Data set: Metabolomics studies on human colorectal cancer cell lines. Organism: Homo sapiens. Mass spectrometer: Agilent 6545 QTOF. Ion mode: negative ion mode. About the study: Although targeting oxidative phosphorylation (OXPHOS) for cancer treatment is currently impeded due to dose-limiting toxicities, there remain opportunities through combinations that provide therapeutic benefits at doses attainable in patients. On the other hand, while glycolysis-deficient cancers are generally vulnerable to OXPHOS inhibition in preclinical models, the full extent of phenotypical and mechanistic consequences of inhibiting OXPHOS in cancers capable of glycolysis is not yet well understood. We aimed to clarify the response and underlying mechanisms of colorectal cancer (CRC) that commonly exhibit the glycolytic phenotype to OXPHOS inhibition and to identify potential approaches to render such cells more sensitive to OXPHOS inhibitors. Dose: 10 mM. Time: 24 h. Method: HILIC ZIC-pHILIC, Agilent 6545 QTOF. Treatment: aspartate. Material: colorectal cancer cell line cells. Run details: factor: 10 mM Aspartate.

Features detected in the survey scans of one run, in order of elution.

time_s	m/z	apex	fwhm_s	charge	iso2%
1687	96.990	4.5e3	9	-	-
1688	233.942	5.5e3	18	-	-
1688	486.902	2.1e3	4	-	-
1689	412.114	2.3e3	8	-	-
1690	156.960	5.1e3	6	-	-
1690	312.903	2.3e3	24	-	-
1693	407.924	3.2e3	9	-	-
1693	562.882	2.2e3	11	-	-
1694	138.937	2.5e3	14	-	-
1695	326.031	3.7e3	42	-	-
1695	370.889	2.5e3	7	-	-
1698	313.932	2.3e3	14	-	-
1698	239.159	8.2e3	7	-	-
1698	240.155	2.7e3	9	-	-
1701	138.938	2.8e3	14	-	-
1702	417.095	8.6e3	11	-	-
1702	238.146	3.3e3	18	-	-
1705	294.893	5.2e3	44	-	-
1708	189.031	3.0e3	16	-	-
1709	370.890	2.4e3	11	-	-
1713	240.142	2.4e3	19	-	-
1713	120.053	5.3e3	29	-	-
1713	435.104	3.6e3	5	-	-
1714	155.963	7.2e3	50	-	-
1715	310.922	6.6e3	10	-	-
1715	156.946	9.8e3	37	-	-
1715	156.959	5.7e3	20	-	-
1715	137.936	3.8e3	39	-	-
1717	169.098	2.6e3	34	-	-
1718	234.939	4.8e3	12	-	-
1718	166.070	2.2e3	64	-	-
1719	174.971	9.0e3	3	-	-
1719	417.095	8.1e3	14	-	-
1721	262.144	3.1e3	18	-	-
1721	116.942	8.5e3	3	-	-
1721	313.930	5.0e3	3	-	-
1721	61.999	2.5e3	3	-	-
1722	293.175	1.1e4	8	1	-
1722	240.160	1.1e4	6	-	-
1722	188.981	1.1e4	5	-	-
